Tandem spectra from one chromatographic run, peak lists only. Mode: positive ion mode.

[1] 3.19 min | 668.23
DOMINANT (over 50%): [635.3146]
INTERMEDIATE (10 to 50%): [507.3590 609.3810 623.1186 649.2806 650.2448 658.3438]
MINOR (up to 10%): [425.2968 505.1456 506.1989 508.3243 520.2526 531.6691 538.2444 539.1667 547.2220 552.2885 554.2677 566.3585 579.4304 605.3417 607.4545 610.2938 624.2159 631.2965 636.3434 639.2693 645.1349]

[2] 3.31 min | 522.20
DOMINANT (over 50%): [419.2799 463.2477 477.2330 489.3069 503.3031 504.2014]
INTERMEDIATE (10 to 50%): [244.1534 303.1661 375.1879 376.1656 393.1178 394.2188 405.0320 408.0629 424.1814 433.2303 449.0528 453.4003 457.1666 458.0992 461.2952 476.3396 478.2496 485.2307 505.1706 507.0611 512.2361 512.8649]

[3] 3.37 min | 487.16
DOMINANT (over 50%): [468.1684 469.2152]
INTERMEDIATE (10 to 50%): [258.2080 337.1328 339.2755 355.2824 371.2622 373.1037 387.2408 415.1471 419.4045 424.3202 442.1689 450.2246 451.0780 454.3102 455.3202 477.4684 478.2813]
MINOR (up to 10%): [268.1938 324.2166 369.2562 421.8844 443.2391 456.2509 459.1871 471.0513 476.7737]

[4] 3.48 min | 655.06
DOMINANT (over 50%): [636.2100]
INTERMEDIATE (10 to 50%): [474.1751 510.1659 539.3935 596.4732 610.1808 618.3768 622.4310 637.2739 642.1686 645.0028 645.9539]
MINOR (up to 10%): [348.0661 492.4153 509.2482 523.3488 525.2134 526.2716 568.6313 583.3226 590.4289 592.5233 595.1869 606.0385 609.1515 611.2035 619.4590 626.3888]

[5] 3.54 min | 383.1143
DOMINANT (over 50%): [252.0701 365.4125 366.2308 374.7383]
INTERMEDIATE (10 to 50%): [250.9577 253.1002 270.2079 295.3362 309.2111 310.1262 326.1252 327.0294 335.3823 336.3222 337.3641 338.2501 339.2258 340.2001 348.2389 351.1614 352.4023 356.2138 367.2352 368.8804 372.0332]
MINOR (up to 10%): [321.3120 323.1711 360.9300]

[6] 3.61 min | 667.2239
DOMINANT (over 50%): [635.2964 649.2983]
INTERMEDIATE (10 to 50%): [506.2989 507.3004 623.2571 636.3838 639.3376 650.2427 658.1581 659.0936]
MINOR (up to 10%): [508.4233 520.2766 525.2766 538.4342 547.2643 552.4062 554.2191 566.3759 585.5918 587.2080 603.1843 605.2196 609.3386 610.1899 624.3180 631.3854 640.2973 645.2495]

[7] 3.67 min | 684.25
DOMINANT (over 50%): [651.3031 665.2785 666.2400]
INTERMEDIATE (10 to 50%): [435.2596 463.3102 495.1293 509.4662 521.3938 551.4518 557.4077 595.5184 597.3960 625.4263 639.4586 640.1929 647.4463 675.0310]
MINOR (up to 10%): [419.3109 510.3113 535.5830 555.2700 569.4293 577.1781 591.1445 598.3085 621.3892 645.3929 667.2565]

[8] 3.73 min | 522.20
DOMINANT (over 50%): [419.2927 477.2396 489.3836 503.2684 504.2611]
INTERMEDIATE (10 to 50%): [303.2589 305.0845 331.2326 333.1242 373.2504 375.1500 393.3141 408.1844 421.4164 433.2845 459.2684 460.7245 461.3337 463.3093 475.2303 478.1548 479.3409 485.2924 494.3920 505.1611 512.5415 513.4862]
MINOR (up to 10%): [488.7465]

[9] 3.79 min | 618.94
DOMINANT (over 50%): [600.2205 601.2822]
INTERMEDIATE (10 to 50%): [419.3603 459.1759 472.2986 487.2245 574.2881 582.0645 583.1368 586.3132 608.9819 609.7982]
MINOR (up to 10%): [395.2071 418.7600 457.2165 470.5511 471.4356 490.2340 499.2597 501.3103 503.1811 512.3768 529.2205 531.3965 558.3933 560.3145 575.3147 587.0021]

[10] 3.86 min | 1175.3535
DOMINANT (over 50%): [851.2139 1013.2208 1115.2338 1116.2141]
INTERMEDIATE (10 to 50%): [509.1362 671.1818 689.1989 833.2039 834.1945 852.2046 995.2350 996.2156 1014.2231]
MINOR (up to 10%): [510.1378 527.1775 629.2088 672.1862 690.2082 791.2032 953.1979 1055.2057 1056.1868 1157.2430 1158.2759]

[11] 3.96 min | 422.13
DOMINANT (over 50%): [321.1057 404.2020]
INTERMEDIATE (10 to 50%): [146.8315 322.1836 338.1727 386.2169 403.3318 412.1615 412.9837]
MINOR (up to 10%): [203.0555 220.9889 240.1320 260.1584 347.0604 362.3167 363.2622 368.1771 372.8644 375.2173 376.2448 377.2050 378.2685 385.4451 389.2116 390.2159 405.1660 410.3277 413.8156]

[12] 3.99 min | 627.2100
DOMINANT (over 50%): [608.2590 609.2347]
INTERMEDIATE (10 to 50%): [440.2493 464.2470 507.2334 509.2438 512.3950 513.3853 539.3603 569.2929 581.3723 582.2897 583.3127 590.3820 591.3279 594.3770 610.2638 617.5553]
MINOR (up to 10%): [438.3030 495.2838 498.2361 510.2058 511.1437 514.2638 555.1259 564.3195 568.2121 614.5259]

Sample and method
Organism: Ralstonia solanacearum
Instrument: LTQ FT
Study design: Interactions between the fungus Aspergillus flavus and two Ralstonia solanacearum strains, grown alone or side-by-side on medium, were profiled by mass spectrometry. The design compares co-cultures with monocultures and medium controls under two extraction solvents.
Strain: GMI1000
Treatment: monoculture (grown alone)
Extract: acetonitrile:water
Study: Peanut Pathogen Interactions
Accession: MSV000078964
